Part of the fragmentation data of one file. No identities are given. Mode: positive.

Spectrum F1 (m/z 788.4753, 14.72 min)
- 105.0703 ... 39.4%
- 121.0675 ... 48.9%
- 177.1168 ... 39.7%
- 752.4228 ... 29.1%
- 781.4275 ... 60.6%
- 782.4350 ... 39.4%
- 788.4670 ... 56.2%
- 788.4759 ... 40.8%
- 788.4803 ... 100.0%
- 788.4848 ... 50.0%

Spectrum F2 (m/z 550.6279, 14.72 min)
- 550.2606 ... 0.9%
- 550.6277 ... 57.3%
- 550.6314 ... 100.0%
- 550.6351 ... 18.0%
- 550.6388 ... 15.8%
- 550.6611 ... 3.3%

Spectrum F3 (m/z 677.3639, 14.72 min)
- 113.0600 ... 6.7%
- 134.0897 ... 6.1%
- 155.0705 ... 14.2%
- 156.0757 ... 7.1%
- 609.3463 ... 24.7%
- 610.3492 ... 14.6%
- 611.3843 ... 6.1%
- 674.4290 ... 6.0%
- 677.3582 ... 25.2%
- 677.3705 ... 100.0%

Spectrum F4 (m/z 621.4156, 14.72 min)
- 107.0869 ... 6.7%
- 121.0675 ... 8.0%
- 145.1244 ... 7.2%
- 215.1091 ... 10.8%
- 587.3181 ... 8.1%
- 603.4160 ... 14.3%
- 619.4403 ... 14.5%
- 619.4521 ... 14.6%
- 621.4163 ... 52.2%
- 621.4241 ... 100.0%

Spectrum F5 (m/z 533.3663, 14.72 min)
- 116.1099 ... 7.5%
- 261.1539 ... 8.2%
- 410.1791 ... 8.6%
- 467.1731 ... 9.9%
- 515.3537 ... 8.4%
- 533.3592 ... 31.6%
- 533.3629 ... 46.9%
- 533.3665 ... 100.0%
- 533.3702 ... 32.5%
- 533.3738 ... 50.5%

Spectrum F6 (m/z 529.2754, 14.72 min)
- 115.0769 ... 33.8%
- 305.9043 ... 27.5%
- 455.2242 ... 10.0%
- 463.2909 ... 27.1%
- 513.2358 ... 16.3%
- 529.2759 ... 100.0%

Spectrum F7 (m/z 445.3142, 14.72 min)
- 377.2103 ... 3.4%
- 378.2145 ... 3.2%
- 379.1186 ... 3.4%
- 389.2281 ... 3.4%
- 441.7911 ... 1.3%
- 445.3123 ... 39.7%
- 445.3156 ... 100.0%
- 445.3189 ... 36.8%

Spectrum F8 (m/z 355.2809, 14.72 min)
- 95.0853 ... 4.6%
- 207.1760 ... 3.4%
- 292.2653 ... 9.7%
- 309.2994 ... 10.0%
- 312.2943 ... 4.7%
- 336.2796 ... 4.9%
- 355.2781 ... 20.8%
- 355.2811 ... 44.4%
- 355.2841 ... 100.0%

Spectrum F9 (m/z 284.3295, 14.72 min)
- 284.3313 ... 76.4%
- 284.3340 ... 100.0%
- 284.3367 ... 24.0%

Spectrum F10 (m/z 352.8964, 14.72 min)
- 107.0035 ... 81.9%
- 113.0617 ... 41.4%
- 217.0837 ... 51.7%
- 269.0709 ... 76.7%
- 270.0386 ... 53.5%
- 295.0952 ... 100.0%
- 318.0369 ... 47.4%
- 351.1499 ... 44.0%
- 351.2121 ... 43.1%
- 351.2417 ... 62.1%

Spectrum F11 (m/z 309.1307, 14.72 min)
- 139.0406 ... 3.8%
- 174.0179 ... 3.7%
- 241.0475 ... 4.7%
- 309.1299 ... 24.0%
- 309.1327 ... 100.0%

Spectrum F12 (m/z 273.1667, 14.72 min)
- 111.0659 ... 5.2%
- 136.0254 ... 7.3%
- 159.0691 ... 11.3%
- 231.0957 ... 7.4%
- 233.0818 ... 9.7%
- 234.1446 ... 12.8%
- 273.1664 ... 50.8%
- 273.1690 ... 100.0%

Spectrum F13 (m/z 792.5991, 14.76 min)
- 128.1458 ... 6.8%
- 130.1608 ... 100.0%
- 131.1633 ... 6.4%
- 792.6080 ... 3.9%

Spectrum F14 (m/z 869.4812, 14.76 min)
- 183.1121 ... 34.4%
- 184.1078 ... 24.7%
- 653.3181 ... 15.9%
- 723.4055 ... 16.2%
- 867.5108 ... 15.9%
- 869.4714 ... 47.1%
- 869.4854 ... 100.0%

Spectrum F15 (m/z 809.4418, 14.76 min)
- 176.9381 ... 10.4%
- 191.1118 ... 11.0%
- 639.4254 ... 8.3%
- 789.4880 ... 7.9%
- 807.4968 ... 12.6%
- 809.4334 ... 18.8%
- 809.4379 ... 46.1%
- 809.4424 ... 49.4%
- 809.4469 ... 100.0%
- 809.4514 ... 46.7%

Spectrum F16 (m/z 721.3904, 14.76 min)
- 147.1034 ... 14.2%
- 467.1321 ... 11.2%
- 483.0899 ... 8.1%
- 556.1965 ... 10.9%
- 593.4039 ... 13.2%
- 681.5887 ... 8.1%
- 721.3879 ... 18.6%
- 721.3922 ... 40.2%
- 721.3965 ... 100.0%
- 721.4007 ... 44.0%

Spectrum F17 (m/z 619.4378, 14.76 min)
- 133.0870 ... 48.5%
- 133.0906 ... 27.0%
- 177.1315 ... 21.9%
- 257.0409 ... 23.7%
- 411.3128 ... 23.3%
- 533.2789 ... 21.9%
- 619.4324 ... 40.0%
- 619.4363 ... 44.1%
- 619.4403 ... 42.6%
- 619.4442 ... 100.0%

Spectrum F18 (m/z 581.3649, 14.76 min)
- 111.0460 ... 8.4%
- 140.0823 ... 11.3%
- 172.0721 ... 8.0%
- 463.2704 ... 8.6%
- 492.2223 ... 8.0%
- 536.2353 ... 7.5%
- 579.4022 ... 16.5%
- 581.3628 ... 49.1%
- 581.3666 ... 100.0%
- 581.3704 ... 81.8%

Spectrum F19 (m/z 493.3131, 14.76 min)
- 105.0687 ... 3.3%
- 112.0524 ... 6.1%
- 142.0869 ... 4.3%
- 200.1043 ... 4.8%
- 251.1440 ... 6.1%
- 273.1403 ... 3.5%
- 424.2127 ... 4.0%
- 493.3132 ... 100.0%
- 493.3167 ... 78.6%
- 493.3202 ... 47.1%

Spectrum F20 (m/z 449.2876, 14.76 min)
- 98.0357 ... 3.5%
- 101.0613 ... 8.2%
- 247.0960 ... 3.2%
- 315.1632 ... 2.5%
- 381.2014 ... 2.4%
- 407.2463 ... 3.9%
- 449.2827 ... 21.2%
- 449.2860 ... 46.4%
- 449.2894 ... 100.0%
- 449.2928 ... 35.0%

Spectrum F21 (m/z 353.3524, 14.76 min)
- 97.1038 ... 16.7%
- 125.1333 ... 24.5%
- 143.0757 ... 25.7%
- 223.2456 ... 18.3%
- 310.3481 ... 20.2%
- 336.3317 ... 19.5%
- 353.3506 ... 41.6%
- 353.3536 ... 100.0%
- 353.3566 ... 44.8%

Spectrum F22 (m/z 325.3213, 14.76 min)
- 97.1038 ... 33.5%
- 139.0816 ... 12.1%
- 282.3125 ... 34.0%
- 282.3178 ... 25.3%
- 282.3231 ... 35.0%
- 308.2970 ... 14.1%
- 325.3208 ... 100.0%
- 325.3236 ... 32.0%

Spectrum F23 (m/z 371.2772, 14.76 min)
- 106.0673 ... 8.7%
- 120.0802 ... 9.7%
- 133.0906 ... 98.4%
- 134.0934 ... 16.6%
- 164.1090 ... 39.1%
- 165.0862 ... 9.7%
- 165.1146 ... 11.1%
- 192.1137 ... 18.6%
- 329.1943 ... 10.2%
- 371.2827 ... 100.0%

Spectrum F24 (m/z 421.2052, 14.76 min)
- 147.9998 ... 7.3%
- 239.0888 ... 6.9%
- 299.0036 ... 7.8%
- 334.0028 ... 9.6%
- 352.0478 ... 7.3%
- 353.0150 ... 6.1%
- 421.2009 ... 28.8%
- 421.2042 ... 25.1%
- 421.2074 ... 100.0%
- 421.2107 ... 36.5%

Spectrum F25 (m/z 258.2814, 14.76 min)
- 257.2740 ... 12.1%
- 258.2787 ... 58.0%
- 258.2812 ... 100.0%
- 258.2838 ... 23.2%
- 258.2863 ... 14.3%

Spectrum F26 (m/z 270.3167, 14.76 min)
- 186.2216 ... 0.8%
- 186.2238 ... 1.7%
- 186.2259 ... 0.5%
- 270.3165 ... 25.1%
- 270.3191 ... 100.0%

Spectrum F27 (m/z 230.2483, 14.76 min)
- 212.2425 ... 2.8%
- 230.2461 ... 14.6%
- 230.2485 ... 47.7%
- 230.2509 ... 100.0%

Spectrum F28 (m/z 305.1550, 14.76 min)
- 194.9606 ... 1.7%
- 214.0744 ... 1.3%
- 273.1011 ... 1.6%
- 305.1585 ... 100.0%

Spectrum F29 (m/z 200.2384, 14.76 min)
- 116.1439 ... 7.0%
- 116.1456 ... 6.6%
- 117.1475 ... 0.5%
- 200.2385 ... 63.9%
- 200.2407 ... 100.0%

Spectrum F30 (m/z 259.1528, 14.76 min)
- 199.9993 ... 7.8%
- 259.1505 ... 34.1%
- 259.1531 ... 100.0%
- 259.1556 ... 43.1%

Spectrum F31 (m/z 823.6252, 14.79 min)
- 133.1034 ... 36.3%
- 821.5635 ... 27.7%
- 821.5726 ... 51.6%
- 821.5771 ... 56.6%
- 821.5817 ... 32.8%
- 823.6167 ... 36.7%
- 823.6212 ... 48.0%
- 823.6258 ... 35.2%
- 823.6303 ... 100.0%
- 823.6348 ... 61.3%

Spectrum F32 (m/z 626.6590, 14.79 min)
- 296.2555 ... 4.6%
- 296.3262 ... 12.8%
- 626.6547 ... 77.8%
- 626.6587 ... 100.0%
- 626.6626 ... 64.6%
- 626.6666 ... 99.4%

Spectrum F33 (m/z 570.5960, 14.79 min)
- 570.5090 ... 1.1%
- 570.5921 ... 46.9%
- 570.6034 ... 100.0%
- 570.6374 ... 6.7%

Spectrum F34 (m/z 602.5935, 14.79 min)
- 269.2627 ... 5.3%
- 600.5894 ... 7.4%
- 602.6010 ... 100.0%

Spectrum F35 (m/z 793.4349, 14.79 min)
- 349.2928 ... 16.5%
- 625.2551 ... 6.0%
- 729.0353 ... 6.0%
- 746.4225 ... 18.2%
- 793.4358 ... 100.0%

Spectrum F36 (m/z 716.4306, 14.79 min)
- 101.0629 ... 16.0%
- 105.0703 ... 100.0%
- 105.0719 ... 26.7%
- 106.0738 ... 16.4%
- 106.0770 ... 16.4%
- 121.0675 ... 17.6%
- 121.0693 ... 17.2%
- 133.0888 ... 15.0%
- 165.0943 ... 18.8%
- 716.4306 ... 32.9%

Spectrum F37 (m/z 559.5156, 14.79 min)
- 492.8009 ... 2.0%
- 555.4476 ... 1.5%
- 559.5146 ... 35.4%
- 559.5183 ... 76.5%
- 559.5221 ... 100.0%

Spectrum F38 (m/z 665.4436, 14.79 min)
- 101.0597 ... 23.4%
- 101.0660 ... 13.8%
- 121.0640 ... 11.3%
- 145.1244 ... 13.3%
- 151.1500 ... 11.0%
- 159.1189 ... 14.9%
- 173.1185 ... 19.6%
- 650.5260 ... 16.6%
- 663.4672 ... 16.5%
- 665.4469 ... 100.0%

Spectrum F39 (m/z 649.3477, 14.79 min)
- 95.0468 ... 33.7%
- 127.0391 ... 49.6%
- 579.3413 ... 23.8%
- 647.4021 ... 16.7%
- 649.3536 ... 100.0%

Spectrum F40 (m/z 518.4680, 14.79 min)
- 111.0976 ... 5.8%
- 198.1465 ... 6.3%
- 198.1509 ... 15.6%
- 199.1510 ... 4.5%
- 199.1532 ... 11.7%
- 211.1825 ... 13.7%
- 212.1803 ... 10.6%
- 270.3165 ... 5.1%
- 518.4687 ... 64.8%
- 518.4723 ... 100.0%

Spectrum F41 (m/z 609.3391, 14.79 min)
- 608.4027 ... 0.5%
- 609.3386 ... 35.8%
- 609.3424 ... 100.0%
- 609.3698 ... 2.0%
- 609.3737 ... 1.4%

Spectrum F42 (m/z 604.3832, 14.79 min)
- 163.0802 ... 30.8%
- 177.1294 ... 100.0%
- 207.1055 ... 21.5%
- 263.1676 ... 46.8%
- 264.1709 ... 19.9%
- 475.2377 ... 18.0%
- 531.2919 ... 20.4%
- 602.3954 ... 20.7%
- 604.3751 ... 47.4%
- 604.3868 ... 35.0%

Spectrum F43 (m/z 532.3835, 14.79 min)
- 133.0888 ... 56.0%
- 515.3645 ... 83.4%
- 517.6702 ... 18.0%
- 532.3853 ... 100.0%

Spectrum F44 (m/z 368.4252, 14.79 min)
- 368.2985 ... 1.9%
- 368.3713 ... 1.0%
- 368.4047 ... 7.0%
- 368.4229 ... 51.4%
- 368.4259 ... 100.0%
- 368.4290 ... 60.4%
- 368.4320 ... 23.3%

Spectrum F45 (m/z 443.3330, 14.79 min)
- 98.9877 ... 7.5%
- 199.1019 ... 7.9%
- 299.1621 ... 12.2%
- 382.2110 ... 8.0%
- 399.2465 ... 13.7%
- 399.2497 ... 22.4%
- 399.2528 ... 7.6%
- 400.2607 ... 10.5%
- 443.3336 ... 35.8%
- 443.3369 ... 100.0%

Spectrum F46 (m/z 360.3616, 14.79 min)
- 119.0865 ... 10.7%
- 119.0882 ... 14.2%
- 240.2729 ... 6.7%
- 268.3041 ... 7.3%
- 360.3598 ... 31.0%
- 360.3628 ... 100.0%
- 360.3658 ... 69.2%

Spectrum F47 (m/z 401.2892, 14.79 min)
- 106.0656 ... 3.1%
- 199.0796 ... 2.3%
- 200.0820 ... 1.3%
- 213.8109 ... 1.1%
- 328.0198 ... 2.3%
- 353.2348 ... 2.9%
- 361.1612 ... 2.0%
- 401.2857 ... 17.6%
- 401.2889 ... 100.0%
- 401.2920 ... 20.0%

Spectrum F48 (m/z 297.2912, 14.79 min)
- 102.1285 ... 28.4%
- 111.1176 ... 18.5%
- 114.1295 ... 24.2%
- 186.2216 ... 24.2%
- 186.2259 ... 19.1%
- 241.2291 ... 19.1%
- 255.2957 ... 21.8%
- 297.2927 ... 100.0%

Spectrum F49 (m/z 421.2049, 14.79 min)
- 112.8954 ... 11.4%
- 130.0310 ... 9.7%
- 164.9745 ... 6.3%
- 284.0836 ... 11.4%
- 349.1864 ... 10.4%
- 419.2184 ... 7.9%
- 421.2009 ... 47.2%
- 421.2074 ... 100.0%

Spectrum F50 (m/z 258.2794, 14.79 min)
- 240.2949 ... 2.3%
- 258.2787 ... 65.5%
- 258.2812 ... 100.0%

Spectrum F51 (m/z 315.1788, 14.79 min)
- 115.0430 ... 3.3%
- 315.1801 ... 100.0%

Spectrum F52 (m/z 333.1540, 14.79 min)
- 98.9217 ... 4.1%
- 131.0023 ... 4.9%
- 147.0056 ... 4.9%
- 178.0096 ... 5.1%
- 248.9550 ... 5.3%
- 257.1067 ... 4.3%
- 264.9651 ... 5.7%
- 333.1514 ... 39.8%
- 333.1543 ... 97.4%
- 333.1572 ... 100.0%

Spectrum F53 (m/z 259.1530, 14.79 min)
- 258.1314 ... 18.6%
- 258.1416 ... 15.2%
- 259.1531 ... 28.6%
- 259.1556 ... 100.0%
- 259.1582 ... 27.8%

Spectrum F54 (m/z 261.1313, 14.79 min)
- 260.1105 ... 3.6%
- 261.1309 ... 25.7%
- 261.1335 ... 100.0%
- 261.1360 ... 77.1%

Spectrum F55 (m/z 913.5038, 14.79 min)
- 388.8915 ... 20.3%
- 435.2192 ... 18.2%
- 787.4113 ... 16.3%
- 913.4994 ... 40.0%
- 913.5089 ... 100.0%

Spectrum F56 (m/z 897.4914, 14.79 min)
- 105.0703 ... 34.8%
- 133.0888 ... 35.9%
- 891.5334 ... 24.9%
- 892.5577 ... 24.3%
- 893.5778 ... 22.1%
- 894.5180 ... 25.4%
- 894.5700 ... 23.2%
- 897.4933 ... 100.0%
- 897.4981 ... 29.8%
- 897.5028 ... 55.8%

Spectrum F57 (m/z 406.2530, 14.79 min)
- 119.0900 ... 17.1%
- 120.0888 ... 4.0%
- 165.0720 ... 3.4%
- 196.1163 ... 30.4%
- 390.2264 ... 3.1%
- 406.2551 ... 100.0%

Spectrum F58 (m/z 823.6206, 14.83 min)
- 128.0921 ... 18.2%
- 160.1611 ... 19.4%
- 226.9489 ... 18.8%
- 686.2131 ... 9.5%
- 689.5246 ... 23.7%
- 821.5726 ... 13.2%
- 823.6303 ... 100.0%

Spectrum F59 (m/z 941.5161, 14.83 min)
- 703.0599 ... 10.6%
- 808.1840 ... 1.9%
- 877.5139 ... 9.7%
- 939.5214 ... 9.7%
- 939.7733 ... 6.5%
- 941.5278 ... 100.0%

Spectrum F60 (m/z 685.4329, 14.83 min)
- 685.3937 ... 3.0%
- 685.4391 ... 100.0%
- 685.4971 ... 2.2%
- 685.6378 ... 2.9%

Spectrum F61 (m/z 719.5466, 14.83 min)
- 491.3427 ... 11.4%
- 527.3980 ... 22.4%
- 717.5435 ... 10.5%
- 719.5428 ... 99.6%
- 719.5555 ... 100.0%

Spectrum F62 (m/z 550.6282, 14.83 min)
- 550.1902 ... 0.8%
- 550.2421 ... 1.1%
- 550.3014 ... 1.9%
- 550.4831 ... 0.8%
- 550.6017 ... 7.2%
- 550.6240 ... 17.3%
- 550.6277 ... 100.0%
- 550.6314 ... 96.3%
- 550.6351 ... 27.4%
- 550.6536 ... 5.1%

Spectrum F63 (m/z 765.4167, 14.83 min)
- 171.1199 ... 13.7%
- 184.1336 ... 10.6%
- 232.8961 ... 4.2%
- 412.2107 ... 10.3%
- 607.3079 ... 8.8%
- 689.3130 ... 9.1%
- 703.4873 ... 9.6%
- 763.4514 ... 8.8%
- 763.8400 ... 13.9%
- 765.4263 ... 100.0%

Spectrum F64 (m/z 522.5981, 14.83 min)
- 522.5860 ... 18.8%
- 522.5969 ... 100.0%
- 522.6041 ... 85.6%
- 522.9545 ... 4.1%

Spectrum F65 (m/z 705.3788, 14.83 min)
- 117.0569 ... 9.3%
- 372.1083 ... 8.0%
- 375.2608 ... 10.3%
- 467.2961 ... 7.0%
- 556.3232 ... 7.6%
- 703.4957 ... 8.1%
- 705.3747 ... 51.9%
- 705.3789 ... 26.6%
- 705.3831 ... 100.0%
- 705.3873 ... 85.4%

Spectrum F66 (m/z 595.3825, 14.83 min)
- 101.0597 ... 26.4%
- 101.0629 ... 28.1%
- 101.0660 ... 12.3%
- 145.1244 ... 59.3%
- 173.1185 ... 14.3%
- 217.1838 ... 11.2%
- 290.2453 ... 14.3%
- 401.2667 ... 19.9%
- 579.3946 ... 11.8%
- 595.3803 ... 100.0%

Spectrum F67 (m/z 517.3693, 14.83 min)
- 118.1227 ... 26.7%
- 118.1245 ... 28.2%
- 119.1279 ... 12.6%
- 329.2087 ... 9.9%
- 333.0187 ... 13.7%
- 417.2632 ... 13.0%
- 517.3646 ... 37.5%
- 517.3682 ... 76.9%
- 517.3718 ... 18.5%
- 517.3754 ... 100.0%

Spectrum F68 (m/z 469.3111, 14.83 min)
- 359.1608 ... 30.2%
- 378.3190 ... 9.1%
- 417.2664 ... 25.4%
- 427.1928 ... 13.1%
- 427.2059 ... 20.2%
- 469.3172 ... 100.0%

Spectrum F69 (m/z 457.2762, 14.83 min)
- 101.0613 ... 30.2%
- 101.0629 ... 10.3%
- 125.0980 ... 6.9%
- 388.0381 ... 9.7%
- 391.2135 ... 8.0%
- 425.3168 ... 6.9%
- 441.3096 ... 5.4%
- 457.2731 ... 45.9%
- 457.2765 ... 54.9%
- 457.2799 ... 100.0%

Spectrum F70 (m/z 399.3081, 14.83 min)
- 98.9861 ... 11.6%
- 146.0950 ... 7.0%
- 199.0751 ... 6.2%
- 230.2245 ... 8.3%
- 271.1564 ... 7.4%
- 331.1728 ... 8.7%
- 357.1452 ... 8.3%
- 399.3065 ... 23.6%
- 399.3097 ... 90.2%
- 399.3128 ... 100.0%

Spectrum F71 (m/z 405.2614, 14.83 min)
- 118.0678 ... 24.8%
- 344.2255 ... 8.8%
- 405.2556 ... 52.4%
- 405.2588 ... 22.2%
- 405.2620 ... 100.0%
- 405.2652 ... 94.8%

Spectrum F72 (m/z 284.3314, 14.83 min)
- 284.2807 ... 6.1%
- 284.3287 ... 27.7%
- 284.3313 ... 72.3%
- 284.3340 ... 100.0%
- 284.3367 ... 46.2%
- 284.3393 ... 28.3%

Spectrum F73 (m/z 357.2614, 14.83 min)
- 96.9216 ... 4.4%
- 122.0607 ... 7.2%
- 150.0872 ... 0.7%
- 299.0145 ... 1.6%
- 318.1637 ... 7.5%
- 319.2273 ... 5.1%
- 344.1815 ... 1.4%
- 357.2587 ... 21.3%
- 357.2617 ... 27.6%
- 357.2646 ... 100.0%

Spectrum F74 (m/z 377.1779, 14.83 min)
- 98.0357 ... 9.2%
- 126.9696 ... 7.7%
- 171.8773 ... 5.4%
- 191.0310 ... 12.8%
- 228.0668 ... 7.1%
- 232.9805 ... 6.1%
- 311.0138 ... 6.0%
- 377.1765 ... 47.2%
- 377.1796 ... 88.3%
- 377.1826 ... 100.0%

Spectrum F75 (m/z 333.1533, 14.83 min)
- 235.0546 ... 6.1%
- 249.8859 ... 4.4%
- 259.1200 ... 6.5%
- 259.1226 ... 4.9%
- 333.1514 ... 33.0%
- 333.1543 ... 100.0%
- 333.1572 ... 39.3%

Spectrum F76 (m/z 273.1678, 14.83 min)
- 272.1565 ... 3.8%
- 272.8531 ... 5.1%
- 273.0959 ... 8.9%
- 273.1324 ... 19.3%
- 273.1638 ... 39.1%
- 273.1664 ... 40.2%
- 273.1690 ... 43.6%
- 273.1716 ... 100.0%
- 273.1742 ... 27.9%

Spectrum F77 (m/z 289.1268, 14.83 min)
- 135.9240 ... 12.9%
- 289.1237 ... 22.7%
- 289.1264 ... 81.6%
- 289.1291 ... 100.0%

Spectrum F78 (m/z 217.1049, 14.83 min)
- 217.1046 ... 47.7%
- 217.1069 ... 100.0%
- 217.1093 ... 43.6%

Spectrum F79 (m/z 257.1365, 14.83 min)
- 257.1017 ... 24.9%
- 257.1371 ... 53.2%
- 257.1397 ... 100.0%
- 257.1473 ... 17.9%
- 257.1523 ... 42.2%

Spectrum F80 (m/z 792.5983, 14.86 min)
- 128.1458 ... 6.7%
- 130.1608 ... 100.0%
- 131.1633 ... 8.6%
- 131.1670 ... 4.2%
- 792.6036 ... 3.2%

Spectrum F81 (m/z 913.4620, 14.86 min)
- 115.1091 ... 17.7%
- 651.0662 ... 21.1%
- 791.4073 ... 24.2%
- 802.6722 ... 17.1%
- 905.4882 ... 22.9%
- 913.4564 ... 29.3%
- 913.4612 ... 24.2%
- 913.4659 ... 44.3%
- 913.4707 ... 100.0%
- 913.4755 ... 40.1%

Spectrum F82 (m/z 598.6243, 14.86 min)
- 596.6148 ... 2.2%
- 598.6237 ... 40.2%
- 598.6275 ... 50.6%
- 598.6314 ... 100.0%

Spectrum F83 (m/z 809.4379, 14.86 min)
- 250.1933 ... 24.3%
- 540.0918 ... 9.7%
- 628.2618 ... 25.8%
- 655.3474 ... 19.9%
- 789.4746 ... 8.6%
- 805.4639 ... 25.5%
- 806.3252 ... 4.5%
- 806.5092 ... 19.1%
- 807.4384 ... 29.2%
- 809.4379 ... 100.0%

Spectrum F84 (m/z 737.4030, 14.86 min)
- 105.0719 ... 12.9%
- 116.9902 ... 17.5%
- 156.0777 ... 22.7%
- 603.3228 ... 9.7%
- 735.3981 ... 11.2%
- 737.3964 ... 43.7%
- 737.4008 ... 41.9%
- 737.4050 ... 49.9%
- 737.4093 ... 100.0%
- 737.4136 ... 33.6%

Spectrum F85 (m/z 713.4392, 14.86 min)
- 139.0760 ... 19.4%
- 251.1390 ... 24.0%
- 561.1193 ... 29.3%
- 578.0944 ... 21.7%
- 707.5883 ... 15.8%
- 711.4524 ... 21.1%
- 711.4819 ... 17.4%
- 711.4904 ... 19.4%
- 713.4433 ... 100.0%
- 713.4475 ... 62.8%

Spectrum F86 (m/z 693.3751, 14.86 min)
- 112.0507 ... 45.1%
- 156.0836 ... 39.5%
- 160.0732 ... 37.3%
- 171.0641 ... 42.1%
- 276.0994 ... 25.8%
- 684.4383 ... 33.5%
- 691.4430 ... 27.9%
- 693.3683 ... 24.0%
- 693.3766 ... 22.7%
- 693.3807 ... 100.0%

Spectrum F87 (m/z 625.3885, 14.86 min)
- 229.1468 ... 4.1%
- 245.1771 ... 9.1%
- 423.2434 ... 4.2%
- 453.2607 ... 5.8%
- 489.2013 ... 3.1%
- 623.3204 ... 4.8%
- 623.4111 ... 4.8%
- 623.4348 ... 5.6%
- 625.3855 ... 33.9%
- 625.3934 ... 100.0%

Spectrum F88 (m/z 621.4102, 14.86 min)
- 121.0675 ... 32.1%
- 121.0693 ... 44.0%
- 149.0938 ... 34.6%
- 177.1168 ... 25.6%
- 233.1928 ... 25.6%
- 303.2375 ... 27.4%
- 447.1716 ... 30.8%
- 515.3322 ... 29.5%
- 619.4324 ... 27.4%
- 621.4163 ... 100.0%

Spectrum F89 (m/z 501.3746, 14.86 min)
- 101.0708 ... 17.0%
- 102.0918 ... 36.2%
- 102.1301 ... 12.8%
- 102.1317 ... 20.3%
- 109.1028 ... 16.7%
- 143.8442 ... 5.9%
- 435.1731 ... 14.2%
- 501.3694 ... 16.7%
- 501.3764 ... 82.7%
- 501.3800 ... 100.0%

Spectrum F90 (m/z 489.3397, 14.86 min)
- 96.0818 ... 3.4%
- 118.1245 ... 5.0%
- 209.0293 ... 5.7%
- 323.0332 ... 2.7%
- 427.2255 ... 3.4%
- 487.3052 ... 3.1%
- 489.3341 ... 12.9%
- 489.3376 ... 49.6%
- 489.3411 ... 74.1%
- 489.3446 ... 100.0%

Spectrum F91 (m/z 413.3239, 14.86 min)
- 95.0868 ... 22.2%
- 271.1486 ... 30.9%
- 314.1065 ... 20.8%
- 330.2130 ... 16.7%
- 345.2378 ... 24.0%
- 366.3571 ... 20.8%
- 371.1578 ... 30.9%
- 371.1670 ... 18.4%
- 373.2401 ... 17.0%
- 413.3247 ... 100.0%

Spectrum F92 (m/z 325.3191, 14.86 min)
- 97.1006 ... 32.3%
- 112.1227 ... 19.5%
- 125.1333 ... 17.3%
- 125.1369 ... 18.5%
- 126.1341 ... 20.3%
- 264.2787 ... 21.5%
- 267.2697 ... 15.3%
- 282.3204 ... 15.1%
- 325.3208 ... 91.8%
- 325.3236 ... 100.0%

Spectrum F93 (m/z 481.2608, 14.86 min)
- 122.9264 ... 38.3%
- 147.9979 ... 38.9%
- 181.0267 ... 32.1%
- 377.0660 ... 33.3%
- 377.1919 ... 46.3%
- 436.0207 ... 33.9%
- 465.1022 ... 34.6%
- 481.2577 ... 100.0%
- 481.2612 ... 29.6%
- 481.2647 ... 77.1%

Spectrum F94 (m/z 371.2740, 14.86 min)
- 133.0870 ... 20.9%
- 133.0888 ... 63.4%
- 133.0906 ... 100.0%
- 133.0924 ... 23.4%
- 133.0997 ... 12.9%
- 134.0934 ... 17.4%
- 164.1090 ... 51.6%
- 165.0842 ... 21.0%
- 331.2763 ... 10.1%
- 371.2766 ... 79.3%

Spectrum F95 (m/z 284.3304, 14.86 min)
- 186.2259 ... 10.2%
- 187.2236 ... 3.5%
- 240.2361 ... 6.4%
- 241.2414 ... 9.2%
- 284.3340 ... 100.0%

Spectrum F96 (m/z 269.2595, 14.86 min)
- 186.2259 ... 100.0%
- 226.2590 ... 75.7%
- 226.2614 ... 38.5%
- 269.2601 ... 37.2%

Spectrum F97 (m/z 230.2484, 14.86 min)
- 212.2379 ... 11.0%
- 212.2402 ... 7.5%
- 230.2485 ... 46.5%
- 230.2509 ... 100.0%

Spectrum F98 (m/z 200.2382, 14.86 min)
- 116.1439 ... 6.3%
- 116.1456 ... 7.9%
- 200.2385 ... 56.1%
- 200.2407 ... 100.0%

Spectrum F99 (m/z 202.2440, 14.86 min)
- 116.1456 ... 46.7%
- 117.1492 ... 35.4%
- 117.1526 ... 15.6%
- 202.2471 ... 100.0%

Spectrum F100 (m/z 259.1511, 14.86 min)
- 158.9654 ... 24.3%
- 197.1179 ... 20.5%
- 259.1505 ... 100.0%
- 259.1531 ... 41.3%

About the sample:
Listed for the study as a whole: Penicillium atramentosum, Vibrio cholerae O1 biovar El Tor
Instrument: timsTOF fleX
Preparation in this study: LC-TIMS-MS/MS and MALDI-TIMS-qTOF imaging on a timsTOF fleX; samples at 1 mg/mL in methanol.
Method: timsTOF fleX
Data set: TIMSCONVERT Raw Data LC-TIMS-MS/MS MALDI-TIMS-qTOF-DD MAALDI-TIMS-qTOF-IMS
